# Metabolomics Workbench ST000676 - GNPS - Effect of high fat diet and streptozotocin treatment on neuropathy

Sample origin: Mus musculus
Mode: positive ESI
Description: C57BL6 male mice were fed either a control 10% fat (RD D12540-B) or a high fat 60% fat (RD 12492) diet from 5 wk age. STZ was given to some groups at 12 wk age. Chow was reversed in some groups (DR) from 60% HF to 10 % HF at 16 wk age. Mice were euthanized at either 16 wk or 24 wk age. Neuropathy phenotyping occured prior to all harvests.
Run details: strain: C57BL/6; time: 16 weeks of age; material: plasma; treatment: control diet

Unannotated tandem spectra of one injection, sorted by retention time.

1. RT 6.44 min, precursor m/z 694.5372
dominant (above 33% of base peak) | 579.5327
intermediate (8-33%) | 694.5403
minor (below 8%) | 327.1996 / 553.4974

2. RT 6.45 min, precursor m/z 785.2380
dominant (above 33% of base peak) | 184.0718
intermediate (8-33%) | 124.9992 / 185.0742 / 783.0845
minor (below 8%) | 86.0971 / 184.9610 / 496.3401 / 497.3401 / 602.5164

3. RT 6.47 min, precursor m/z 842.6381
dominant (above 33% of base peak) | 784.5833
intermediate (8-33%) | 184.0721 / 842.6345

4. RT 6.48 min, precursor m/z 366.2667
dominant (above 33% of base peak) | 88.1135

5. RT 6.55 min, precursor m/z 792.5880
dominant (above 33% of base peak) | 792.5894
intermediate (8-33%) | 184.0734 / 734.5695
minor (below 8%) | 651.5352 / 790.0598

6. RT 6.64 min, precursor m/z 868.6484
dominant (above 33% of base peak) | 810.5975 / 868.6462
intermediate (8-33%) | 184.0730 / 785.5895
minor (below 8%) | 768.5907

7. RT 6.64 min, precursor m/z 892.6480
dominant (above 33% of base peak) | 834.6002
intermediate (8-33%) | 184.0736 / 892.6478
minor (below 8%) | 632.5628 / 749.5382 / 761.5697 / 761.5947

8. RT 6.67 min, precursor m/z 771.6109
dominant (above 33% of base peak) | 760.5841
intermediate (8-33%) | 184.0730 / 599.4966 / 723.4929 / 761.5865
minor (below 8%) | 577.5192 / 724.4967

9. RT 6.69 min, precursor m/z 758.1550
dominant (above 33% of base peak) | 184.0730
minor (below 8%) | 185.0772

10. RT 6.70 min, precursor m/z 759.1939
dominant (above 33% of base peak) | 184.0726
intermediate (8-33%) | 185.0755

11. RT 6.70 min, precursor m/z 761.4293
dominant (above 33% of base peak) | 184.0725 / 185.0746
intermediate (8-33%) | 124.9999 / 759.1598
minor (below 8%) | 86.0978 / 166.0627 / 184.8566 / 184.9646 / 496.3368 / 497.3430 / 505.3478 / 578.5212

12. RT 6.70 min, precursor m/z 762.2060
dominant (above 33% of base peak) | 184.0731 / 185.0757
intermediate (8-33%) | 186.0776
minor (below 8%) | 86.0979 / 125.0002 / 759.1586 / 760.1550

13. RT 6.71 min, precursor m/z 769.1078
dominant (above 33% of base peak) | 760.5835
intermediate (8-33%) | 184.0732 / 761.5847

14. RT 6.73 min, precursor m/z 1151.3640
dominant (above 33% of base peak) | 760.5833 / 782.5651
intermediate (8-33%) | 761.5852 / 783.5699 / 1151.3627
minor (below 8%) | 184.0732 / 599.4999 / 723.4969

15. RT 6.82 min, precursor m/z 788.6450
dominant (above 33% of base peak) | 184.0728 / 185.0758
intermediate (8-33%) | 186.0775 / 786.0887
minor (below 8%) | 125.0001

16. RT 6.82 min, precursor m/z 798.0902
dominant (above 33% of base peak) | 184.0730 / 786.5992 / 787.5954
intermediate (8-33%) | 626.5227 / 749.5095 / 750.5248 / 798.0891
minor (below 8%) | 502.3332 / 603.5270 / 603.5510 / 604.5401 / 625.4915 / 625.5178 / 788.5815 / 788.6140 / 796.0494

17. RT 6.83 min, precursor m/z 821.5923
dominant (above 33% of base peak) | 810.5955
intermediate (8-33%) | 184.0725 / 649.5211 / 773.5032 / 811.6097
minor (below 8%) | 185.0772 / 652.5331 / 808.5676 / 809.5754

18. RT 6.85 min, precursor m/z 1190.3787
dominant (above 33% of base peak) | 786.5895 / 808.5795
intermediate (8-33%) | 787.6029 / 809.5839 / 1190.3896
minor (below 8%) | 184.0736 / 625.4999 / 749.5063

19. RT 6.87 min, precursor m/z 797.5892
dominant (above 33% of base peak) | 786.6011 / 797.5984
intermediate (8-33%) | 184.0723 / 625.5168 / 749.5106 / 787.6042
minor (below 8%) | 603.5293 / 789.6099

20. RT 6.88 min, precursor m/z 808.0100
dominant (above 33% of base peak) | 786.5995 / 787.6038 / 788.6061
intermediate (8-33%) | 184.0730 / 625.5142 / 749.5063
minor (below 8%) | 185.0756 / 603.5402

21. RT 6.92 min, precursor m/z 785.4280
dominant (above 33% of base peak) | 184.0733
intermediate (8-33%) | 185.0765
minor (below 8%) | 761.5879 / 782.5594 / 783.5695

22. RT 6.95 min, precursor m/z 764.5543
dominant (above 33% of base peak) | 579.5348 / 623.5366
intermediate (8-33%) | 184.0721
minor (below 8%) | 387.2858 / 720.5937 / 742.5674

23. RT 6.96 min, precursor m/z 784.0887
dominant (above 33% of base peak) | 184.0729
minor (below 8%) | 185.0753 / 724.5072 / 725.5071 / 759.5667 / 760.5859 / 764.6042 / 774.5938 / 775.5956 / 782.5800

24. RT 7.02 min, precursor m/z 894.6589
dominant (above 33% of base peak) | 836.6154
intermediate (8-33%) | 894.6711
minor (below 8%) | 184.0739 / 834.5948

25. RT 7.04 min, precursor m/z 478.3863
dominant (above 33% of base peak) | 88.1120
minor (below 8%) | 88.0765 / 149.0186

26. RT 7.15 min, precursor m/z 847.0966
dominant (above 33% of base peak) | 184.0725 / 763.6003 / 788.6157
intermediate (8-33%) | 663.5339 / 664.5348 / 759.6230 / 762.6046 / 764.6108 / 787.5302 / 788.5298 / 789.6285
minor (below 8%) | 125.0006 / 185.0765 / 776.6068 / 784.5952 / 787.5717 / 787.6266 / 834.5925 / 835.6120 / 836.5956 / 836.6267 / 847.1080

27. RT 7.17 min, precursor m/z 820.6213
dominant (above 33% of base peak) | 762.6010 / 820.6284
intermediate (8-33%) | 184.0733

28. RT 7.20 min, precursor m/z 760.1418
dominant (above 33% of base peak) | 184.0732
minor (below 8%) | 185.0773

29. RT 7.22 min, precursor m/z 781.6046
dominant (above 33% of base peak) | 781.5969
intermediate (8-33%) | 640.5626 / 722.5496
minor (below 8%) | 184.0717 / 598.5471 / 612.5398 / 638.5578 / 639.5636 / 708.4238 / 763.5923 / 763.6197 / 763.6465 / 764.4974 / 779.1352

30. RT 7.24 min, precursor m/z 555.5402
dominant (above 33% of base peak) | 537.5352
intermediate (8-33%) | 264.2661 / 265.2712 / 266.2758 / 555.5459
minor (below 8%) | 267.2746 / 283.2822 / 284.2853 / 517.5150 / 519.5219 / 535.5340 / 536.5367

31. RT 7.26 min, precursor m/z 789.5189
dominant (above 33% of base peak) | 184.0726 / 185.0750
intermediate (8-33%) | 124.9999 / 787.1021
minor (below 8%) | 86.0977 / 184.8567 / 184.9609 / 524.3699 / 525.3728 / 606.5538

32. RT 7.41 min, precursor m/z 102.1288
dominant (above 33% of base peak) | 60.0471 / 102.1272
intermediate (8-33%) | 60.0825
minor (below 8%) | 58.0674 / 84.0812

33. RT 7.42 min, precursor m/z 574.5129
dominant (above 33% of base peak) | 279.1592 / 574.5144
intermediate (8-33%) | 149.0230 / 205.0855
minor (below 8%) | 296.1840 / 572.6837

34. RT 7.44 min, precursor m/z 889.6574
dominant (above 33% of base peak) | 788.6124 / 798.5039 / 802.6341
intermediate (8-33%) | 184.0734 / 552.3452 / 770.4991 / 816.6441 / 831.6917
minor (below 8%) | 219.1759 / 580.3322 / 770.5346 / 789.6409 / 804.6425 / 807.6395 / 816.5034 / 821.6426 / 827.6215 / 830.5692 / 836.6008 / 837.6155 / 860.6331 / 871.6860

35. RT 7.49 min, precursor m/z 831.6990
dominant (above 33% of base peak) | 831.6931
intermediate (8-33%) | 184.0732 / 773.6472
minor (below 8%) | 465.3419 / 772.5026 / 813.6831 / 824.6016 / 825.6059 / 826.6498

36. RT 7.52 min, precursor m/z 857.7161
dominant (above 33% of base peak) | 799.6684
intermediate (8-33%) | 184.0723 / 857.7118
minor (below 8%) | 673.5088 / 674.4986 / 774.5257 / 798.5110 / 798.6365

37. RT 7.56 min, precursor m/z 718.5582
dominant (above 33% of base peak) | 184.0729 / 577.5549 / 616.1764
intermediate (8-33%) | 429.3730 / 445.3647
minor (below 8%) | 603.5348 / 617.1797 / 716.3313

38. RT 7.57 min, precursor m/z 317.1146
dominant (above 33% of base peak) | 317.1173
intermediate (8-33%) | 256.9581
minor (below 8%) | 59.0612 / 88.1104 / 98.9780 / 102.0912 / 196.9618 / 256.9733 / 275.1684

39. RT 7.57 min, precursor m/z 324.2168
dominant (above 33% of base peak) | 149.0243 / 279.1653 / 324.2177
intermediate (8-33%) | 205.0856 / 307.0303 / 307.2585
minor (below 8%) | 97.0643 / 135.1188 / 154.0878 / 205.1000 / 223.1067 / 289.1696 / 307.1682 / 307.1942

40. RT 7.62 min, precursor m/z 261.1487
dominant (above 33% of base peak) | 98.9759 / 141.0027 / 158.9923 / 160.0010 / 160.0360 / 201.0029 / 201.0312 / 201.1303
intermediate (8-33%) | 98.9814 / 99.9778 / 219.1169

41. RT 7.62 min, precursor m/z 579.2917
dominant (above 33% of base peak) | 301.1416
intermediate (8-33%) | 579.2917

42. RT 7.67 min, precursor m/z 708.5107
dominant (above 33% of base peak) | 663.4548 / 708.5035
intermediate (8-33%) | 551.3279 / 567.5662 / 607.3890
minor (below 8%) | 495.2594 / 565.5516 / 593.4991 / 593.5128 / 667.2720

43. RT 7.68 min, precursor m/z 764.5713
dominant (above 33% of base peak) | 764.5715
intermediate (8-33%) | 102.1282 / 579.5352 / 663.4546
minor (below 8%) | 101.1083 / 495.2644 / 551.3240 / 551.3421 / 607.3937 / 623.5862 / 762.1505

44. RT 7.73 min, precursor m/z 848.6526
dominant (above 33% of base peak) | 790.6315 / 848.6549
intermediate (8-33%) | 184.0727
minor (below 8%) | 789.5671

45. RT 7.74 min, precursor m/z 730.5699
dominant (above 33% of base peak) | 730.5723
intermediate (8-33%) | 339.2865 / 392.2917 / 589.5549
minor (below 8%) | 265.2468 / 307.3002 / 311.2560 / 367.3243 / 420.3164 / 448.3273 / 462.2993 / 589.5967 / 712.5533 / 728.2729

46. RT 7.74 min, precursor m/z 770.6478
dominant (above 33% of base peak) | 752.6324 / 770.6396
intermediate (8-33%) | 250.2522 / 590.5839
minor (below 8%) | 184.0694 / 236.2387 / 238.2530 / 268.2589 / 560.5771 / 572.5736 / 574.5889 / 608.5869 / 608.6180 / 629.5762

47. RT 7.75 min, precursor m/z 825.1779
dominant (above 33% of base peak) | 184.0732
intermediate (8-33%) | 185.0764 / 766.5534 / 813.6874 / 814.6851 / 825.1657
minor (below 8%) | 652.6016 / 776.5959 / 777.5950 / 810.6385 / 823.0283

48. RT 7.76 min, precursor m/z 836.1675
dominant (above 33% of base peak) | 652.6004 / 653.6038 / 776.5934 / 777.5966
minor (below 8%) | 833.9969 / 836.1666

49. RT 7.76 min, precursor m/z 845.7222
dominant (above 33% of base peak) | 787.6682
intermediate (8-33%) | 184.0731
minor (below 8%) | 666.6420 / 787.5958 / 828.6926

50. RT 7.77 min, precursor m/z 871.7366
dominant (above 33% of base peak) | 813.6835
intermediate (8-33%) | 184.0726 / 871.7324

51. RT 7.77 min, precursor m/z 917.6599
dominant (above 33% of base peak) | 835.6644 / 917.6703
intermediate (8-33%) | 776.5955 / 816.6464
minor (below 8%) | 184.0723 / 652.5769 / 652.6100 / 817.6479 / 857.5072

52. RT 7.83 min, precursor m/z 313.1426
dominant (above 33% of base peak) | 91.0554 / 149.0226
intermediate (8-33%) | 205.0863 / 269.0293 / 295.2168 / 296.2223
minor (below 8%) | 65.0397 / 88.1111 / 105.0285 / 109.1036 / 110.0607 / 121.0260 / 170.1148 / 170.1332 / 187.0396 / 199.1439 / 212.1264 / 239.0649 / 245.2267 / 296.1646

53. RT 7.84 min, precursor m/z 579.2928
dominant (above 33% of base peak) | 301.1412
intermediate (8-33%) | 579.2922

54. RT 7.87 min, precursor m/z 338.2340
dominant (above 33% of base peak) | 59.0622
intermediate (8-33%) | 60.0645 / 60.0831
minor (below 8%) | 60.0719 / 84.0854 / 88.1105 / 149.0175 / 256.2630 / 280.0918 / 321.2105 / 321.2573 / 321.3130

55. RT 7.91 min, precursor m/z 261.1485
dominant (above 33% of base peak) | 98.9752 / 99.9801 / 140.9724 / 159.0379 / 201.0615 / 222.9070 / 227.1904 / 244.1140 / 249.0118
intermediate (8-33%) | 60.0487 / 158.9970 / 160.0291 / 201.0225 / 249.2691

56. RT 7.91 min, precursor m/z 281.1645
dominant (above 33% of base peak) | 149.0229 / 150.0264 / 151.0283
intermediate (8-33%) | 207.0912 / 281.1654
minor (below 8%) | 121.0302 / 122.0318 / 123.0318 / 205.0846 / 206.0885

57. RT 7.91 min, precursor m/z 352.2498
dominant (above 33% of base peak) | 74.0974 / 352.2510
intermediate (8-33%) | 279.0978
minor (below 8%) | 86.0988 / 335.2938

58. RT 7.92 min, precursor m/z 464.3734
dominant (above 33% of base peak) | 74.0980 / 464.3788
intermediate (8-33%) | 343.0158 / 429.0985 / 447.1139
minor (below 8%) | 147.0600 / 301.1476 / 341.0062 / 343.0435 / 391.2885 / 431.0735 / 447.1382

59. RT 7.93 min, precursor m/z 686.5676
dominant (above 33% of base peak) | 279.1581 / 391.2841
intermediate (8-33%) | 149.0219 / 167.0332 / 205.0842 / 339.2891
minor (below 8%) | 113.1341 / 261.1493 / 408.3044 / 651.5579 / 669.5350 / 669.5720

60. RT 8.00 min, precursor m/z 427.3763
dominant (above 33% of base peak) | 185.1173 / 262.9831 / 341.1298 / 344.9890 / 383.1780
intermediate (8-33%) | 62.9871 / 105.0294 / 121.1056 / 139.1184 / 149.0190 / 165.0928 / 197.0818 / 324.3235
minor (below 8%) | 59.0632 / 101.1055 / 104.9917
